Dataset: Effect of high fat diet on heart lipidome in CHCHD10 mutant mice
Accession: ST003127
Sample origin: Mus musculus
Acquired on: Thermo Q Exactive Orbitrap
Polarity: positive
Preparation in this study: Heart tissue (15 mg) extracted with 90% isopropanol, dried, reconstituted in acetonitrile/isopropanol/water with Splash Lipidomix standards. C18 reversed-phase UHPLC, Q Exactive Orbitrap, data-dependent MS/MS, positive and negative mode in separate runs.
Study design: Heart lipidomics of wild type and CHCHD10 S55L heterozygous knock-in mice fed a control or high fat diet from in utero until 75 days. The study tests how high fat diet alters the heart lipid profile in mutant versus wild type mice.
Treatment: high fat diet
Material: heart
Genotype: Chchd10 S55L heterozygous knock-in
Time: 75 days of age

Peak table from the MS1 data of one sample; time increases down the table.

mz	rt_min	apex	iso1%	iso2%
778.5375	12.76	4.7e5	45	15
850.5351	12.76	4.3e5	-	-
824.5781	12.80	3.1e5	46	-
552.1966	12.80	2.9e5	47	34
802.5952	12.84	6.6e5	52	16
612.1628	12.97	3.5e5	55	37
808.5118	12.99	4.2e5	49	17
728.5220	13.01	7.5e5	44	12
900.5512	13.05	5.7e5	54	19
441.2972	13.05	3.0e5	-	-
838.5587	13.07	6.2e5	49	18
891.3539	13.07	6.2e5	58	19
970.4928	13.07	5.5e5	88	32
843.5137	13.07	4.6e5	49	15
907.3279	13.07	4.4e5	56	25
869.3721	13.09	9.1e5	63	20
914.4304	13.09	5.8e5	61	21
886.3987	13.09	3.5e5	60	20
881.5139	13.11	3.1e5	43	17
876.5590	13.13	3.5e5	52	-
599.5028	13.13	3.0e5	47	-
702.5063	13.15	6.4e5	45	12
949.5165	13.15	3.1e5	47	14
927.5348	13.17	5.3e5	54	17
312.3257	13.19	1.3e6	22	3
1169.7148	13.19	4.2e5	65	26
621.4266	13.21	8.5e5	38	8
599.4451	13.21	5.6e5	37	9
754.5373	13.23	1.7e6	47	13
573.4293	13.27	5.2e5	36	-
826.5348	13.27	4.5e5	54	-
443.3662	13.27	2.8e5	25	-
595.4111	13.29	8.3e5	35	8
1153.7200	13.29	7.5e5	67	25
1175.7017	13.29	4.2e5	65	23
717.5534	13.31	2.9e5	43	13
786.5063	13.38	9.8e5	50	13
778.5373	13.54	5.5e6	49	-
800.5187	13.54	4.1e5	-	-
1179.7351	13.60	4.0e5	68	31
452.5184	13.62	5.1e5	32	7
814.5585	13.62	3.7e5	51	-
876.5497	13.66	2.6e6	52	19
802.5344	13.66	1.5e6	46	-
884.5412	13.66	1.3e6	62	20
608.4642	13.66	1.2e6	36	8
892.5237	13.66	6.1e5	54	24
961.5274	13.66	4.5e5	57	17
819.5126	13.66	4.2e5	43	14
818.5083	13.68	3.2e5	-	-
907.5257	13.68	3.1e5	37	-
774.5642	13.74	3.4e5	48	26
793.4975	13.76	1.0e6	51	-
815.4792	13.76	4.0e5	48	-
769.4982	13.76	3.1e5	56	-
788.5422	13.78	1.6e6	43	-
599.5025	13.78	1.4e6	49	10
900.5579	13.78	1.2e6	52	30
905.5136	13.78	8.5e5	72	-
623.5025	13.78	8.2e5	48	14
771.5158	13.78	5.4e5	49	-
883.5312	13.78	4.8e5	-	-
927.4956	13.78	3.2e5	-	-
836.5204	13.82	6.5e5	53	15
880.5834	13.84	1.9e6	55	18
675.5424	13.86	3.0e6	44	10
697.5243	13.86	4.3e5	41	-
678.5057	13.88	1.0e6	37	10
926.5755	13.94	3.0e5	57	23
826.5342	14.00	8.3e5	52	-
902.4726	14.00	3.3e5	55	-
795.5130	14.02	5.8e6	49	13
339.2886	14.02	3.9e6	22	4
773.5310	14.02	3.6e6	46	12
337.2729	14.02	3.4e6	24	-
817.4949	14.02	1.8e6	52	16
811.4834	14.02	8.9e5	45	18
755.5177	14.02	6.6e5	61	19
818.5891	14.02	4.6e5	49	23
874.6507	14.02	3.1e5	55	-
833.4691	14.02	3.1e5	45	-
494.5651	14.04	2.9e5	45	-
762.5055	14.06	9.8e5	54	-
728.5217	14.12	4.6e5	32	-
851.2474	14.14	4.3e5	79	61
808.5117	14.16	1.7e6	55	-
739.5150	14.16	7.8e5	61	-
800.5788	14.16	6.2e5	60	-
776.5176	14.16	5.9e5	48	-
874.5545	14.16	2.9e5	-	-
723.5388	14.18	4.4e6	41	11
950.5236	14.18	5.8e5	75	-
911.5123	14.20	4.1e5	-	-
988.5266	14.20	3.8e5	-	-
920.5370	14.22	2.5e6	64	20
953.5013	14.22	1.3e6	-	-
972.5055	14.22	7.3e5	61	-
912.5102	14.22	5.7e5	-	-
1040.4841	14.22	4.5e5	-	-
856.5648	14.22	4.5e5	-	-
914.5209	14.24	9.7e5	53	-
841.5545	14.24	7.1e5	106	-
932.4937	14.24	3.1e5	-	-
853.0516	14.26	3.3e6	13	-
705.5517	14.26	9.3e5	-	-
985.6755	14.26	8.8e5	62	-
874.6043	14.26	8.0e5	50	-
849.5416	14.26	5.4e5	137	-
931.5048	14.26	4.6e5	-	-
940.5361	14.26	4.4e5	-	-
892.0294	14.26	3.8e5	-	-
870.5258	14.28	3.2e6	31	12
910.5060	14.28	1.2e6	-	-
768.5533	14.28	1.0e6	38	-
834.5264	14.30	2.4e6	55	-
888.6217	14.30	1.3e6	-	-
954.5060	14.30	7.4e5	34	-
856.5076	14.30	7.0e5	-	-
989.5361	14.30	5.3e5	-	-
890.6214	14.30	4.5e5	-	-
704.5207	14.32	1.2e6	42	-
434.7605	14.32	5.7e5	-	-
976.7616	14.34	4.7e5	40	-
1039.4818	14.34	3.8e5	-	-
774.5334	14.34	2.8e5	-	-
340.2918	14.34	2.7e5	-	-
778.5338	14.34	2.7e5	-	-
889.6211	14.36	6.5e5	-	-
788.5558	14.36	3.2e5	-	-
736.4900	14.37	5.9e5	45	-
859.5304	14.39	4.8e6	61	21
903.4944	14.41	1.6e6	52	17
802.5346	14.41	1.2e6	50	-
897.4846	14.41	1.0e6	64	27
774.5652	14.41	5.7e5	36	-
826.5919	14.43	3.8e5	-	-
818.5077	14.43	3.6e5	-	-
817.4951	14.43	3.3e5	-	-
988.4722	14.43	2.8e5	72	-
812.5201	14.47	3.4e6	51	18
834.4990	14.47	4.9e5	41	-
738.5058	14.49	1.3e6	55	16
802.5933	14.49	4.1e5	-	-
760.4870	14.49	2.7e5	-	-
782.5632	14.51	3.5e6	40	10
906.5978	14.55	3.0e5	79	-
762.5059	14.57	5.8e6	46	13
885.5468	14.57	5.6e6	50	18
929.5106	14.57	2.1e6	49	20
923.4998	14.57	1.3e6	52	22
826.5343	14.57	1.0e6	59	-
770.5110	14.57	4.7e5	57	19
930.6038	14.57	4.2e5	54	20
752.5186	14.59	2.2e6	46	-
784.4867	14.59	1.3e6	46	19
762.5411	14.59	1.1e6	40	-
768.4926	14.59	5.7e5	41	-
840.5737	14.59	5.2e5	50	-
945.4850	14.59	3.6e5	52	-
1014.4894	14.59	2.9e5	-	-
880.5833	14.61	2.6e6	56	24
838.5365	14.69	3.2e5	60	-
834.5990	14.69	2.8e5	-	-
429.3720	14.73	3.1e6	32	5
879.4940	14.79	1.0e6	40	-
814.5333	14.79	6.9e5	42	-
727.5752	14.79	4.3e5	-	-
726.5028	14.79	3.1e5	-	-
932.7391	14.79	3.0e5	-	-
338.3409	14.79	3.0e5	-	-
575.5024	14.81	4.9e6	43	9
704.5215	14.81	3.5e6	43	11
857.5156	14.81	3.0e6	49	-
835.5298	14.81	2.5e6	58	-
784.5120	14.81	9.8e5	50	14
873.4830	14.81	4.9e5	51	-
816.5455	14.81	3.5e5	-	-
613.2706	14.81	3.4e5	-	-
788.5567	14.83	9.6e5	54	-
686.1808	14.83	6.4e5	-	-
817.5601	14.85	7.7e5	97	-
850.6067	14.87	8.8e5	-	-
886.5066	14.87	7.0e5	-	-
738.6471	14.87	4.0e5	-	-
866.6224	14.87	3.9e5	-	-
1015.4845	14.87	3.8e5	-	-
804.0456	14.87	2.9e5	-	-
829.0522	14.88	2.5e6	-	-
897.5433	14.88	1.1e6	-	-
832.5096	14.88	4.2e5	-	-
913.5263	14.90	4.2e6	49	-
810.5279	14.90	2.1e6	48	-
825.5375	14.90	6.3e5	99	-
948.5042	14.90	5.1e5	-	-
809.6815	14.90	4.6e5	-	-
687.1835	14.90	3.9e5	-	-
929.5919	14.90	3.2e5	-	-
864.6178	14.92	1.1e6	66	-
961.6732	14.92	6.2e5	-	-
888.5112	14.92	3.6e5	-	-
883.5292	14.94	3.6e6	57	-
861.5455	14.94	3.3e6	52	21
896.5352	14.94	2.0e6	-	-
890.5214	14.94	8.6e5	41	-
962.6761	14.94	6.7e5	-	-
830.0531	14.94	5.6e5	-	-
926.5250	14.94	4.5e5	-	-
714.5060	14.94	4.0e5	-	-
915.5342	14.96	8.4e5	-	-
422.7612	14.96	4.0e5	-	-
1015.6359	14.96	3.2e5	-	-
549.4872	14.96	2.9e5	-	-
899.4989	14.98	4.8e5	62	-
841.5552	14.98	4.2e5	69	-
965.5433	14.98	3.1e5	-	-
851.6051	14.98	3.0e5	-	-
905.5072	15.00	6.1e5	-	-
818.5659	15.02	3.4e6	59	19
870.5379	15.02	1.5e6	61	-
939.5405	15.02	5.3e5	-	-
840.5475	15.02	3.8e5	-	-
712.4889	15.02	3.7e5	56	-
854.5645	15.04	5.4e6	65	-
786.5972	15.04	4.3e5	-	-
802.5907	15.04	4.1e5	-	-
890.6419	15.04	2.9e5	-	-
778.5347	15.06	4.4e6	50	-
764.5572	15.06	3.3e6	53	14
802.5350	15.06	3.0e6	59	-
794.5074	15.06	1.2e6	53	27
600.5052	15.06	3.9e5	-	-
889.6418	15.06	3.2e5	-	-
826.4762	15.08	3.4e6	48	18
818.5085	15.08	8.0e5	59	-
887.5103	15.08	4.3e5	-	-
917.4605	15.08	3.9e5	56	-
626.2140	15.10	9.9e5	62	39
647.5021	15.10	9.1e5	54	-
848.4565	15.10	4.5e5	47	-
692.5208	15.10	3.8e5	-	-
771.5164	15.10	2.7e5	-	-
464.4456	15.12	1.6e6	47	12
504.4378	15.12	9.6e5	38	-
482.4561	15.12	8.1e5	51	13
388.3413	15.12	6.6e5	29	-
1103.6779	15.12	2.8e5	-	-
832.4851	15.14	2.4e6	56	13
721.5845	15.14	2.3e6	47	14
792.5151	15.14	1.8e6	49	-
366.3724	15.14	9.1e5	35	-
727.5131	15.14	6.3e5	48	-
814.4964	15.14	5.0e5	50	-
743.5666	15.14	5.0e5	46	-
894.4534	15.14	3.1e5	57	-
711.5401	15.16	3.3e6	43	9
520.4119	15.16	3.9e5	-	-
638.4984	15.16	3.7e5	50	-
760.5135	15.18	9.2e5	-	-
1104.6823	15.20	2.8e5	-	-
834.5259	15.22	7.2e5	-	-
447.3460	15.22	3.1e5	-	-
760.4841	15.23	7.7e5	-	-
905.5022	15.25	1.1e6	44	-
738.5058	15.27	5.5e6	41	18
889.5261	15.27	4.9e6	44	21
862.5075	15.27	8.0e5	81	41
826.5956	15.27	7.2e5	49	-
742.5340	15.27	4.2e5	-	-
872.5338	15.29	2.5e6	55	-
738.5399	15.29	9.0e5	52	-
627.5278	15.29	3.8e5	-	-
941.5351	15.31	8.8e5	-	-
410.7608	15.31	6.8e5	31	-
805.0502	15.33	4.4e6	-	-
786.5283	15.33	1.2e6	60	-
801.5367	15.33	9.5e5	-	-
868.5294	15.33	8.2e5	-	-
810.5998	15.33	8.0e5	-	-
836.0317	15.33	5.9e5	-	-
814.5734	15.35	4.9e6	59	17
802.0446	15.35	1.9e6	-	-
902.5238	15.35	7.6e5	-	-
884.4920	15.35	6.5e5	-	-
805.5920	15.35	3.6e5	-	-
764.5148	15.35	3.2e5	-	-
1195.3278	15.37	1.9e6	157	-
1184.3379	15.37	1.7e6	83	-
784.5129	15.37	1.2e6	-	-
791.5734	15.37	9.4e5	-	-
1185.8445	15.37	7.3e5	-	-
793.5582	15.39	2.0e6	82	-
866.5217	15.39	1.1e6	64	-
937.6759	15.39	9.2e5	78	-
806.0516	15.39	8.8e5	-	-
782.6646	15.41	4.5e6	-	-
762.5076	15.41	2.1e6	49	-
874.5374	15.41	9.6e5	-	-
770.5604	15.41	9.5e5	-	-
846.5982	15.41	7.5e5	-	-
1184.8409	15.43	1.2e6	-	-
569.5408	15.43	1.2e6	-	-
879.5793	15.43	9.7e5	-	-
862.5486	15.43	8.5e5	-	-
861.5438	15.43	8.2e5	-	-
391.2837	15.43	7.1e5	-	-
841.6236	15.43	6.8e5	-	-
852.5571	15.45	4.4e6	48	-
869.5309	15.45	6.6e5	-	-
891.5322	15.45	4.6e5	-	-
328.3027	15.47	4.4e5	-	-
991.6366	15.47	3.2e5	-	-
882.5981	15.49	3.8e6	65	20
840.6217	15.49	1.1e6	-	-
883.5304	15.49	6.3e5	58	-
827.6076	15.49	3.3e5	-	-
760.5623	15.49	3.2e5	-	-
688.4890	15.51	6.6e5	-	-
929.5483	15.51	4.9e5	-	-
838.5342	15.51	4.8e5	-	-
633.5296	15.51	4.4e5	-	-
747.5163	15.53	5.9e6	45	14
664.5275	15.53	2.9e5	-	-
791.4787	15.54	1.5e6	51	-
785.4689	15.54	1.4e6	47	-
724.6299	15.54	5.3e5	50	-
871.5445	15.54	3.3e5	-	-
991.4868	15.54	2.9e5	-	-
715.5749	15.56	1.1e6	56	21
1046.6589	15.56	7.6e5	64	-
810.4984	15.56	6.6e5	-	-
1024.6747	15.56	5.0e5	-	-
553.3889	15.58	2.1e6	-	-
720.4956	15.58	1.9e6	59	17
1197.7454	15.58	1.9e6	38	12
904.5888	15.58	1.7e6	46	18
569.3632	15.58	7.9e5	34	-
618.5113	15.58	6.4e5	51	-
742.5529	15.58	5.2e5	-	-
313.2730	15.58	5.1e5	-	-
468.5134	15.58	3.5e5	-	-
1189.6858	15.58	3.3e5	-	-
848.6402	15.58	3.0e5	-	-
534.4055	15.58	2.8e5	-	-
1179.7353	15.58	2.7e5	-	-
627.5339	15.60	1.4e6	52	13
632.5277	15.60	1.0e6	-	-
1167.7026	15.60	9.6e5	73	32
909.5455	15.60	7.6e5	64	33
887.5607	15.60	7.2e5	-	-
742.4754	15.60	4.0e5	53	-
576.4659	15.62	1.3e6	37	10
718.5377	15.62	3.5e5	-	-
971.5767	15.62	3.3e5	-	-
794.5339	15.62	3.2e5	-	-
601.5185	15.64	2.8e6	44	11
890.5739	15.64	1.8e6	47	-
895.5298	15.64	1.1e6	65	-
554.3924	15.64	6.8e5	14	-
569.3842	15.64	5.9e5	32	-
575.4444	15.64	5.5e5	27	-
750.5044	15.64	4.2e5	61	-
589.4606	15.64	3.4e5	45	-
613.5185	15.66	1.8e6	48	9
795.5131	15.66	1.6e6	39	-
564.4284	15.66	1.3e6	36	-
728.6034	15.66	1.0e6	45	-
773.5328	15.66	6.9e5	51	-
592.4605	15.66	5.5e5	32	-
548.5397	15.66	4.3e5	-	-
585.3585	15.66	3.5e5	31	-
794.5668	15.68	5.4e6	53	16
788.5573	15.68	3.0e6	54	83
814.5365	15.68	2.5e6	53	-
710.5925	15.68	5.3e5	53	-
890.6520	15.68	3.8e5	61	-
1164.7430	15.70	3.1e5	50	-
816.5881	15.72	3.4e6	54	17
730.5369	15.72	2.8e6	44	13
429.3720	15.72	5.9e5	33	-
836.5148	15.72	4.8e5	55	-
777.6109	15.72	2.7e5	54	-
714.5062	15.74	3.6e6	42	10
808.4845	15.74	1.0e6	52	-
736.4873	15.74	6.9e5	40	-
822.5978	15.74	4.4e5	-	-
777.5357	15.76	5.2e6	-	-
802.4770	15.76	2.7e6	44	17
623.5020	15.76	5.7e5	54	-
1163.7405	15.76	4.8e5	-	-
740.5580	15.78	2.1e6	48	-
754.5501	15.78	1.8e6	-	-
799.5159	15.78	8.2e5	72	24
793.5083	15.78	7.2e5	-	-
813.4987	15.78	5.1e5	40	-
880.5812	15.80	9.9e5	52	-
810.5316	15.80	5.5e5	49	-
750.5626	15.80	5.3e5	-	-
756.4831	15.80	3.0e5	-	-
896.5558	15.80	2.8e5	-	-
778.5375	15.82	4.2e6	38	-
